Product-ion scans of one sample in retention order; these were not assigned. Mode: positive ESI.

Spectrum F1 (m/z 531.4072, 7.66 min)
104.1073 | 4; 184.0740 | 100; 185.0776 | 35; 186.0783 | 24

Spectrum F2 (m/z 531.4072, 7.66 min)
184.0602 | 100; 185.0755 | 34; 186.0735 | 11; 512.4745 | 71; 513.4636 | 43

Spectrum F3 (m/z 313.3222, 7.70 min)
268.2643 | 55; 313.3224 | 100

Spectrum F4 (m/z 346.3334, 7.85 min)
95.0793 | 14; 121.0522 | 24; 135.1801 | 23; 149.1830 | 18; 156.1310 | 30;
157.1365 | 22; 172.1808 | 20; 173.2176 | 12; 253.2997 | 11; 254.2926 | 58;
271.3257 | 25; 272.3396 | 100; 298.3461 | 27; 328.2761 | 28

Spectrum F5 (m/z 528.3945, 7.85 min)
100.9316 | 6; 104.1073 | 38; 139.8520 | 7; 147.0095 | 6; 184.0739 | 100;
311.1466 | 6; 354.3130 | 7; 388.1879 | 7; 394.1540 | 6; 414.3248 | 7;
511.3918 | 22

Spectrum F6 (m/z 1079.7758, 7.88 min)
104.1073 | 65; 146.9824 | 3; 492.3092 | 100; 551.3829 | 45

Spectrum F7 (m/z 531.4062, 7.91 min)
104.1073 | 42; 105.1105 | 10; 184.0739 | 100; 185.0775 | 25; 186.0784 | 6;
512.3937 | 12; 531.4079 | 6

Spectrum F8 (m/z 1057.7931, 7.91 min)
104.1073 | 59; 184.0740 | 80; 511.3905 | 14; 529.4012 | 100

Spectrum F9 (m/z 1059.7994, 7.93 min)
104.1072 | 82; 105.1105 | 15; 184.0739 | 100; 185.0775 | 19; 186.0785 | 5;
258.1111 | 3; 492.3096 | 7; 511.3902 | 7; 512.3936 | 9; 513.3958 | 5;
529.4008 | 44; 530.4040 | 64; 531.4068 | 42

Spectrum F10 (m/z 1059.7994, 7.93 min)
511.4433 | 12; 512.4161 | 16; 513.4007 | 8; 529.4369 | 74; 530.4406 | 100;
531.4438 | 46; 543.6639 | 4; 544.5157 | 7; 545.4550 | 4; 551.4985 | 8;
632.5304 | 13; 633.5346 | 23; 634.5491 | 14

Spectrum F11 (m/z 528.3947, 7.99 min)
184.0958 | 31; 509.4982 | 3; 510.4650 | 100; 511.4764 | 14

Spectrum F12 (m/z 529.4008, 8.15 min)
184.0163 | 36; 510.7287 | 10; 511.4009 | 100

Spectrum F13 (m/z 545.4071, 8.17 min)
104.1069 | 8; 105.0000 | 7; 155.0105 | 11; 156.8365 | 8; 158.9386 | 8;
234.7906 | 8; 273.9776 | 11; 297.9606 | 8; 324.0365 | 10; 346.3338 | 100;
466.1349 | 9; 470.2238 | 8; 486.2662 | 13; 487.3454 | 13

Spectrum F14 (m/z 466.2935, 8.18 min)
120.9643 | 4; 195.0521 | 5; 346.3421 | 57; 368.4218 | 20; 386.3913 | 5;
448.3408 | 100; 449.3762 | 22

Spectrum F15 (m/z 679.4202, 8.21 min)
219.1887 | 3; 291.3382 | 6; 301.2652 | 4; 323.2212 | 5; 336.3651 | 3;
379.3963 | 3; 401.2713 | 31; 618.4954 | 5; 636.4996 | 4; 661.4150 | 100;
662.4637 | 78

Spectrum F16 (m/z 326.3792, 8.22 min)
113.0769 | 18; 149.1855 | 14; 151.1520 | 11; 183.0445 | 87; 184.0724 | 61;
203.2073 | 14; 239.2986 | 18; 251.0576 | 32; 266.1138 | 12; 267.2860 | 15;
280.2926 | 11; 282.2718 | 9; 308.2830 | 100; 309.2820 | 33

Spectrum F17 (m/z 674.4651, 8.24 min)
489.2153 | 8; 527.3384 | 20; 531.4261 | 19; 544.0714 | 7; 545.2389 | 100;
583.4302 | 25; 589.1247 | 10; 600.8684 | 55; 601.5235 | 52; 613.4323 | 7;
615.3051 | 10; 639.6471 | 23; 656.6356 | 30; 657.4714 | 40

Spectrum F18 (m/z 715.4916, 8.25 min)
382.9084 | 29; 459.2596 | 22; 515.3795 | 19; 599.2631 | 41; 617.6440 | 23;
631.2366 | 21; 633.1123 | 100; 633.8698 | 20; 655.4744 | 58; 659.6329 | 22;
680.5643 | 43; 697.8740 | 24; 698.5503 | 28; 715.4849 | 67

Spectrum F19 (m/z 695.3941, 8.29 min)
322.3318 | 22; 363.1458 | 25; 415.4666 | 28; 506.3907 | 31; 553.6341 | 24;
579.2182 | 23; 610.4263 | 35; 613.5767 | 100; 635.4243 | 79; 637.3167 | 66;
639.4169 | 29; 655.5612 | 36; 677.6623 | 49; 678.5668 | 66

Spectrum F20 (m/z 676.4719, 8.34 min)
184.1170 | 100; 416.2440 | 7; 535.5394 | 9; 546.1405 | 11; 585.5168 | 6;
588.6346 | 6; 590.8948 | 6; 593.9538 | 12; 595.3109 | 6; 616.3191 | 12;
617.5470 | 6; 641.4813 | 8; 658.8220 | 18; 659.7202 | 17

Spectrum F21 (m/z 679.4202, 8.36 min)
292.3135 | 3; 401.3267 | 11; 536.4222 | 7; 597.5875 | 4; 618.5795 | 5;
621.1010 | 3; 636.1786 | 4; 660.8736 | 8; 661.5219 | 46; 662.5701 | 100

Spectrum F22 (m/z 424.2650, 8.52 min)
105.0462 | 13; 225.0775 | 37; 301.1330 | 100; 329.1719 | 8

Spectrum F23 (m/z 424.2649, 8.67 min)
105.0594 | 10; 225.1022 | 35; 301.1068 | 100; 329.2085 | 7

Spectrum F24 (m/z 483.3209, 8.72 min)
170.9996 | 45; 227.2842 | 73; 240.2812 | 16; 267.1656 | 11; 268.3252 | 16;
387.0441 | 10; 398.2689 | 15; 401.3152 | 13; 423.1893 | 37; 425.3807 | 23;
440.3853 | 11; 465.5503 | 36; 466.5112 | 100; 475.5096 | 10

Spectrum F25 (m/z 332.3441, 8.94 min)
91.0926 | 32; 108.1275 | 28; 119.1272 | 30; 121.1244 | 48; 161.1585 | 44;
200.0909 | 14; 240.2816 | 100; 253.1552 | 59; 258.9879 | 14; 269.1400 | 32;
271.1969 | 12; 272.2656 | 33; 279.1479 | 15; 330.3152 | 35

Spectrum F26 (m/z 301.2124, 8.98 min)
240.2331 | 43; 301.2124 | 100

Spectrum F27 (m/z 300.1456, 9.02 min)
123.0694 | 1; 147.0941 | 1; 188.0400 | 1; 253.2746 | 1; 268.2651 | 4;
269.2697 | 1; 282.2841 | 1; 300.1458 | 100

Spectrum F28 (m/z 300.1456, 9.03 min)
99.1356 | 3; 199.1980 | 4; 211.1210 | 6; 240.1675 | 11; 241.2227 | 6;
254.2324 | 7; 258.3231 | 8; 265.2845 | 3; 269.3024 | 21; 282.2897 | 100

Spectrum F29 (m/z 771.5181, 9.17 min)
364.0506 | 17; 528.2991 | 11; 529.2705 | 62; 530.3052 | 100; 586.4418 | 20;
599.7015 | 9; 630.8147 | 11; 642.6276 | 7; 686.1702 | 17; 689.3631 | 32;
711.5944 | 20; 713.2459 | 18; 741.2163 | 8; 754.3292 | 17

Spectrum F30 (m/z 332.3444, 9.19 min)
106.0234 | 4; 146.0553 | 8; 247.0801 | 4; 268.9360 | 6; 313.3793 | 100;
314.3235 | 20; 315.3554 | 9

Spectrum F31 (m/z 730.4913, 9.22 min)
343.2759 | 4; 379.1583 | 6; 489.3071 | 4; 527.3459 | 8; 545.1110 | 47;
583.3812 | 41; 600.1749 | 13; 601.2648 | 100; 639.4642 | 11; 656.4861 | 7;
657.3047 | 9; 695.6356 | 7; 712.9225 | 9; 713.6666 | 40

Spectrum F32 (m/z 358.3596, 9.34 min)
106.1209 | 55; 124.1082 | 5; 209.1061 | 47; 228.1769 | 12; 270.2119 | 27;
273.1983 | 13; 282.2642 | 24; 290.3370 | 13; 296.3617 | 100; 298.1751 | 75;
299.2279 | 60; 300.1022 | 29; 310.0931 | 14; 325.7540 | 32

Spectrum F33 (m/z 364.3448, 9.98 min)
253.3113 | 8; 254.3036 | 21; 272.3151 | 100; 290.3242 | 70; 345.3784 | 17;
346.3587 | 57

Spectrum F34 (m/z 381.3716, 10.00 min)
95.1297 | 80; 98.0413 | 78; 129.9810 | 83; 161.1734 | 86; 165.9785 | 86;
205.8627 | 100; 339.4196 | 85

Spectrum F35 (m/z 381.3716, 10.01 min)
137.1318 | 4; 302.3166 | 3; 309.3447 | 6; 321.2518 | 10; 345.3469 | 9;
346.3756 | 23; 362.4425 | 4; 363.3489 | 21; 364.3308 | 100

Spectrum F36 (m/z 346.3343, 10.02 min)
97.0693 | 6; 111.0836 | 5; 112.0785 | 4; 121.1440 | 8; 122.0591 | 5;
135.0697 | 10; 136.1058 | 4; 253.2563 | 13; 254.2760 | 38; 270.3170 | 4;
271.3239 | 31; 272.2848 | 100; 290.2791 | 13; 328.3823 | 10

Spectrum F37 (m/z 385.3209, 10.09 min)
324.3272 | 59; 385.3207 | 100

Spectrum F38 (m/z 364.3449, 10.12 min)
253.2780 | 7; 254.3027 | 26; 271.2636 | 22; 272.2529 | 100; 289.1171 | 4;
290.2925 | 62; 345.3629 | 18; 346.3492 | 51

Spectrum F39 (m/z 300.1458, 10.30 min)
217.2585 | 1; 250.9494 | 1; 268.2656 | 4; 269.2692 | 2; 282.2787 | 1;
300.1458 | 100

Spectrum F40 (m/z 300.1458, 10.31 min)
158.9832 | 6; 272.1852 | 3; 273.0552 | 9; 282.2597 | 100; 283.2697 | 55;
290.6802 | 4

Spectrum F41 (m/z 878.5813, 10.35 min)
527.4049 | 19; 637.2728 | 23; 675.5456 | 13; 692.4504 | 11; 693.5120 | 44;
731.5195 | 59; 747.5590 | 6; 748.1985 | 7; 749.2784 | 100; 750.2518 | 7;
787.5709 | 15; 804.7157 | 8; 818.5809 | 6; 843.6421 | 14

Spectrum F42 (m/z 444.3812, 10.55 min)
188.1697 | 39; 221.9857 | 26; 328.3130 | 37; 338.7345 | 83; 339.8684 | 67;
362.1987 | 47; 383.4738 | 28; 384.3608 | 79; 386.4093 | 77; 387.2179 | 55;
402.4182 | 24; 425.7307 | 64; 426.4016 | 100; 427.4121 | 79

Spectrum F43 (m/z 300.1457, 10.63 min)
122.8523 | 1; 122.9937 | 1; 168.2169 | 1; 178.8009 | 1; 201.8136 | 1;
207.0077 | 1; 268.2641 | 3; 273.7721 | 1; 282.2445 | 1; 282.2798 | 1;
300.1457 | 100

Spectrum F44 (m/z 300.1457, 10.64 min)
194.2030 | 10; 199.0014 | 5; 215.1896 | 5; 228.1317 | 14; 239.1923 | 9;
240.0731 | 4; 244.2625 | 5; 258.1822 | 5; 268.3016 | 96; 269.2735 | 49;
273.1720 | 11; 283.2360 | 100

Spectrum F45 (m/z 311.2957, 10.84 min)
95.0477 | 24; 105.9994 | 12; 123.1661 | 28; 135.0909 | 21; 165.1462 | 12;
237.0411 | 31; 238.3013 | 14; 251.2267 | 43; 268.3289 | 100; 275.3290 | 43;
283.3131 | 13; 293.3004 | 98; 294.3346 | 35; 295.0036 | 20

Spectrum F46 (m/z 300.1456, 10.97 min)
268.2634 | 2; 282.2447 | 1; 300.1456 | 100

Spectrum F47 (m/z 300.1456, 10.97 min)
123.1556 | 6; 210.2018 | 9; 229.2321 | 7; 240.2523 | 21; 257.3115 | 10;
258.2818 | 17; 272.2513 | 12; 282.3373 | 100; 283.3441 | 93

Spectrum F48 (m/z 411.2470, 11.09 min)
104.9927 | 13; 329.2440 | 100

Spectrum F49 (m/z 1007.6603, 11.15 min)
572.1896 | 34; 587.6861 | 38; 629.2343 | 35; 651.1171 | 38; 701.3297 | 33;
723.5576 | 52; 828.7951 | 40; 854.4653 | 51; 861.7012 | 32; 864.3848 | 62;
925.3452 | 78; 945.4789 | 42; 947.4875 | 100; 949.4694 | 37

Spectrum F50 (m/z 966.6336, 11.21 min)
221.1627 | 15; 309.1609 | 12; 425.2474 | 27; 489.3177 | 17; 689.2910 | 25;
863.5977 | 28; 875.8668 | 19; 884.2881 | 34; 893.5302 | 36; 898.5376 | 20;
908.0435 | 14; 908.8359 | 13; 931.6555 | 100; 949.0970 | 14

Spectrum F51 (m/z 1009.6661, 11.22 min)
539.2749 | 43; 607.4517 | 73; 703.1904 | 43; 763.3877 | 49; 839.5212 | 37;
927.0884 | 68; 941.0325 | 29; 941.7733 | 85; 950.8145 | 43; 951.8371 | 29;
965.9215 | 80; 973.8574 | 36; 991.2198 | 100; 991.8802 | 65

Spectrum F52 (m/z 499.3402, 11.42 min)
169.1770 | 30; 286.3091 | 25; 309.3174 | 39; 349.7520 | 19; 359.2934 | 56;
369.4577 | 18; 414.3166 | 20; 417.1180 | 41; 425.4394 | 49; 439.4957 | 37;
463.4754 | 46; 470.3891 | 20; 481.4982 | 100; 482.5023 | 91

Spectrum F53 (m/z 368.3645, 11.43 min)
216.0714 | 18; 225.2816 | 13; 269.2773 | 34; 276.2183 | 29; 310.3000 | 21;
311.0970 | 13; 312.3598 | 14; 324.3275 | 64; 326.9125 | 15; 332.2819 | 16;
340.4111 | 19; 350.3445 | 100; 351.1710 | 34; 363.1503 | 16

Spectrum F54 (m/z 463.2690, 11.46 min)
106.8483 | 3; 158.8289 | 3; 172.1721 | 4; 184.0906 | 7; 185.0982 | 4;
257.8202 | 3; 301.1606 | 83; 302.1692 | 14; 351.1407 | 14; 423.4155 | 4;
463.2719 | 100

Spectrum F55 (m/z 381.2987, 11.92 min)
380.3516 | 100; 380.3906 | 2; 380.4233 | 1; 380.4370 | 1; 381.3000 | 42;
381.3480 | 24; 381.3931 | 1

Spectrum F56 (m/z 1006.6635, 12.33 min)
599.4455 | 22; 653.2747 | 17; 708.7513 | 36; 709.4081 | 52; 731.4162 | 20;
747.3721 | 7; 763.5059 | 16; 764.7200 | 40; 765.4669 | 100; 803.6694 | 9;
820.8186 | 73; 821.5063 | 59; 921.3904 | 7; 925.0677 | 7

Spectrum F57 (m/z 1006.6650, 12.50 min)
599.3418 | 13; 653.2690 | 16; 691.4174 | 7; 709.4028 | 37; 731.4861 | 24;
747.4501 | 9; 764.2936 | 33; 765.3931 | 100; 766.3859 | 8; 815.0553 | 8;
820.4996 | 26; 821.3905 | 64; 908.3369 | 11; 924.7903 | 9

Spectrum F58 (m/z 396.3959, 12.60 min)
92.9325 | 77; 100.0122 | 90; 127.0904 | 78; 165.2009 | 79; 179.0610 | 73;
205.9081 | 84; 212.0284 | 80; 250.1450 | 84; 269.7075 | 91; 324.0340 | 88;
372.7135 | 100

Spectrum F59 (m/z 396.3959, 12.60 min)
88.0531 | 16; 186.1562 | 12; 210.1378 | 20; 211.0564 | 34; 264.1110 | 11;
297.3023 | 16; 309.2185 | 22; 311.0991 | 51; 315.0453 | 70; 321.3671 | 12;
336.4001 | 100; 338.3605 | 47; 378.4619 | 76; 379.3213 | 93

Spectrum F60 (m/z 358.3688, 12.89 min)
88.1014 | 4; 102.0993 | 6; 106.0860 | 4; 260.2591 | 3; 266.1208 | 4;
284.3084 | 4; 297.2727 | 4; 300.2233 | 7; 305.2108 | 6; 340.3935 | 100;
341.4174 | 18

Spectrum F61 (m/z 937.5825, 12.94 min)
259.1812 | 5; 629.4876 | 13; 637.4520 | 57; 659.4377 | 100; 661.5847 | 12

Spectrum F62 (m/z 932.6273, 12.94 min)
549.9858 | 12; 627.2635 | 22; 631.3006 | 9; 633.5251 | 6; 691.4470 | 19;
742.3256 | 16; 821.4293 | 9; 850.0128 | 27; 871.4951 | 20; 872.6727 | 100;
873.3683 | 100; 904.8326 | 57; 913.7748 | 23; 914.6646 | 16

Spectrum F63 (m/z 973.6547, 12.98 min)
513.1099 | 17; 555.3743 | 100; 571.3239 | 33; 617.2302 | 80; 635.3997 | 26;
693.4360 | 24; 845.8392 | 28; 869.3551 | 18; 888.1608 | 29; 912.9148 | 34;
913.6105 | 24; 929.9709 | 23; 943.7253 | 57; 955.2004 | 84

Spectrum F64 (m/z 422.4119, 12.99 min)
170.1409 | 36; 176.9771 | 27; 272.0497 | 37; 308.3694 | 28; 322.3410 | 29;
340.2005 | 82; 340.9651 | 50; 344.3286 | 25; 362.1110 | 100; 364.4133 | 79;
365.1893 | 92; 379.3923 | 59; 380.4066 | 43; 413.8002 | 84

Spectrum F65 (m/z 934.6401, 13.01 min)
203.0836 | 13; 651.3853 | 12; 659.4271 | 18; 693.4540 | 27; 694.5859 | 12;
731.4771 | 52; 749.2609 | 100; 751.2885 | 14; 769.6498 | 12; 787.6500 | 29;
805.1369 | 25; 849.5378 | 18; 890.3475 | 11; 899.6544 | 19

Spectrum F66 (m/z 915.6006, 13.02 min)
219.2271 | 25; 501.4290 | 56; 639.4664 | 20; 705.4637 | 15; 772.9056 | 19;
800.2483 | 15; 830.2220 | 18; 832.3318 | 15; 833.4861 | 26; 855.4413 | 19;
857.6183 | 86; 877.3837 | 29; 883.9957 | 16; 897.7024 | 100

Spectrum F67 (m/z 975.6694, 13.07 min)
225.1734 | 43; 263.3214 | 25; 597.6109 | 28; 635.3213 | 41; 693.2635 | 32;
753.4272 | 30; 799.2842 | 31; 842.7892 | 77; 893.6575 | 27; 915.7661 | 100;
916.5908 | 85; 918.6348 | 37; 929.5710 | 26; 931.4030 | 38

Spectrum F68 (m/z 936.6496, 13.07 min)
528.4127 | 14; 637.4487 | 15; 638.5447 | 11; 659.4633 | 37; 694.4948 | 16;
695.4501 | 19; 733.4954 | 27; 750.1952 | 40; 751.2211 | 100; 806.0637 | 18;
844.9791 | 13; 845.6890 | 21; 851.6291 | 53; 901.6821 | 22

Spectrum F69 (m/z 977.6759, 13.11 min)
473.5703 | 18; 601.3597 | 25; 609.3099 | 24; 639.4762 | 27; 647.5276 | 18;
685.3779 | 100; 703.7634 | 49; 717.6614 | 28; 845.6799 | 17; 889.5120 | 44;
919.0865 | 39; 920.4393 | 85; 944.0270 | 18; 960.0193 | 23

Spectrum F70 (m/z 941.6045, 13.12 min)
631.4870 | 5; 632.4753 | 10; 633.4604 | 5; 640.5148 | 3; 661.5140 | 44;
662.4980 | 100; 663.4894 | 31

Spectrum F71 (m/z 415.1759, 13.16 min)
107.1165 | 73; 119.1243 | 7; 149.0751 | 15; 159.0421 | 71; 171.1082 | 10;
185.0718 | 7; 189.2076 | 12; 201.0494 | 31; 213.0538 | 13; 219.0603 | 50;
231.0800 | 44; 249.0722 | 76; 267.1289 | 13; 309.1406 | 100

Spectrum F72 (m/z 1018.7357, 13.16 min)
522.5468 | 32; 529.3403 | 23; 590.1831 | 22; 664.3511 | 21; 736.3055 | 17;
740.4150 | 30; 742.6528 | 19; 749.3069 | 71; 758.7028 | 22; 918.5553 | 22;
955.7499 | 100; 957.6099 | 21; 958.7805 | 97; 974.3012 | 17

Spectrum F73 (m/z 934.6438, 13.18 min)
527.4148 | 19; 583.5538 | 8; 637.1833 | 11; 675.4247 | 11; 693.2166 | 64;
731.4684 | 81; 748.6929 | 52; 749.4509 | 100; 787.4761 | 16; 804.9813 | 23;
805.6840 | 12; 843.5607 | 13; 861.4536 | 8; 899.6900 | 36

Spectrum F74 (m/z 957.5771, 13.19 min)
573.3380 | 19; 649.4594 | 25; 679.4692 | 91; 693.4966 | 29; 697.4011 | 28;
786.2650 | 30; 839.6627 | 23; 872.6613 | 27; 897.5833 | 54; 898.6893 | 23;
900.8290 | 100; 901.6342 | 95; 922.7048 | 22; 927.5234 | 25

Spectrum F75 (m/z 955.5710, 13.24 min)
677.4058 | 9; 843.4796 | 11; 898.7714 | 11; 899.5875 | 84; 955.5607 | 100

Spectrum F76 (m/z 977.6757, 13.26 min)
397.2729 | 39; 583.6705 | 47; 699.4169 | 39; 729.6993 | 39; 832.3899 | 85;
837.1051 | 52; 863.6716 | 100; 885.6902 | 66; 892.4324 | 45; 896.1160 | 78;
917.4703 | 92; 919.3564 | 44; 941.3733 | 81; 959.6718 | 47

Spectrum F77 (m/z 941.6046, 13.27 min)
632.5005 | 10; 633.5210 | 8; 640.5738 | 4; 641.4128 | 5; 661.4480 | 34;
662.4727 | 100; 663.4760 | 56

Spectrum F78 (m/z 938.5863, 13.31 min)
259.1886 | 4; 630.5643 | 12; 632.5817 | 7; 637.5811 | 9; 638.5042 | 15;
659.5253 | 45; 660.5552 | 100; 661.5536 | 29; 662.5451 | 39; 720.6551 | 4;
856.8578 | 5; 880.6335 | 4; 896.6665 | 7; 923.8282 | 8

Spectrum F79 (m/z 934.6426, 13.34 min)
296.2658 | 24; 529.1462 | 28; 637.2822 | 21; 671.2059 | 29; 693.5033 | 33;
731.7180 | 63; 748.0491 | 61; 748.7874 | 66; 749.5100 | 100; 847.8246 | 26;
852.5723 | 70; 874.3652 | 100; 899.7401 | 29; 902.6497 | 30

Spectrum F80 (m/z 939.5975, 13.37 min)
302.2007 | 5; 610.3666 | 5; 640.6771 | 4; 661.5082 | 48; 662.5366 | 100;
663.6875 | 5; 704.2805 | 3; 776.1424 | 5; 858.5486 | 37; 864.3348 | 4;
892.8689 | 5; 897.5915 | 4; 898.4383 | 9; 931.6368 | 7

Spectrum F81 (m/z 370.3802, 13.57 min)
100.0953 | 36; 100.9642 | 36; 106.0869 | 45; 125.8365 | 35; 141.8956 | 35;
157.1541 | 39; 175.0991 | 41; 251.8915 | 42; 259.9432 | 42; 310.3126 | 69;
324.0285 | 48; 352.3214 | 100; 364.0265 | 44

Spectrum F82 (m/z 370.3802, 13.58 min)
171.0088 | 3; 182.2128 | 5; 227.2042 | 100; 259.2888 | 4; 283.1076 | 7;
284.2835 | 5; 307.0072 | 4; 308.7779 | 3; 311.3617 | 13; 326.2724 | 4;
328.3298 | 16; 352.4000 | 69; 353.4157 | 84

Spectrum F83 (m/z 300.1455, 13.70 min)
88.0473 | 5; 236.9510 | 5; 241.2232 | 6; 264.2847 | 13; 282.2889 | 100;
283.2847 | 46

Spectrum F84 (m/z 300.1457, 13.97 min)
99.0352 | 6; 123.0695 | 4; 154.9329 | 14; 173.2141 | 14; 178.0846 | 5;
234.2628 | 8; 265.2641 | 68; 266.3140 | 28; 269.3342 | 44; 281.8107 | 18;
283.2429 | 100

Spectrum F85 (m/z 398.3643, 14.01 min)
87.0605 | 7; 271.1886 | 8; 272.3245 | 7; 309.2809 | 7; 338.4040 | 100;
339.2290 | 13; 367.9129 | 3; 380.4497 | 7

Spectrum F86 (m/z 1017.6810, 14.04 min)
509.3899 | 70; 629.2678 | 71; 664.3334 | 64; 687.3279 | 52; 735.2312 | 50;
874.6542 | 61; 897.6583 | 48; 899.5812 | 54; 901.6122 | 77; 902.5263 | 48;
917.3010 | 54; 943.5767 | 100; 958.1326 | 54; 987.5445 | 61

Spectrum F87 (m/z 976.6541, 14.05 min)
457.2106 | 32; 513.2375 | 16; 563.1957 | 4; 569.2469 | 17; 619.3283 | 6;
621.8170 | 16; 623.1249 | 100; 678.0170 | 11; 679.0692 | 43; 731.3659 | 5;
733.4886 | 5; 734.3891 | 5; 735.2250 | 19; 791.2261 | 5

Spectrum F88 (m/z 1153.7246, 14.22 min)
503.1791 | 47; 782.5870 | 49; 855.3374 | 65; 879.6016 | 37; 915.6089 | 52;
950.5399 | 64; 1031.6080 | 49; 1035.5764 | 37; 1068.6052 | 100; 1071.2435 | 44;
1072.0703 | 84; 1095.4313 | 80; 1096.7109 | 44; 1109.6646 | 85

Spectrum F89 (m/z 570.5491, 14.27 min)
123.1163 | 4; 135.0942 | 10; 149.1273 | 4; 153.0818 | 4; 207.1928 | 3;
225.1387 | 37; 254.3131 | 14; 271.3076 | 4; 272.3338 | 100; 328.3897 | 14;
371.2779 | 7; 496.5862 | 14; 552.2300 | 8; 553.4454 | 27

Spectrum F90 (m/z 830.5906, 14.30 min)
497.2642 | 21; 570.6747 | 100; 571.6995 | 57; 609.1495 | 33; 642.5922 | 23;
645.6959 | 75; 678.4821 | 29; 719.4689 | 26; 748.4065 | 50; 771.5359 | 49;
794.6395 | 34; 808.6433 | 21; 812.2996 | 40; 813.6682 | 51

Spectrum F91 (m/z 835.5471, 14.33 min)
120.9666 | 9; 168.0272 | 25; 266.0046 | 100; 570.5486 | 29; 592.5317 | 5

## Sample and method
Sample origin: Homo sapiens
Mass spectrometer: LTQ Orbitrap Velos
Sample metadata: time: 48 h; treatment: viral protein NSP9 plasmid; material: cells; strain: HEK293T
Data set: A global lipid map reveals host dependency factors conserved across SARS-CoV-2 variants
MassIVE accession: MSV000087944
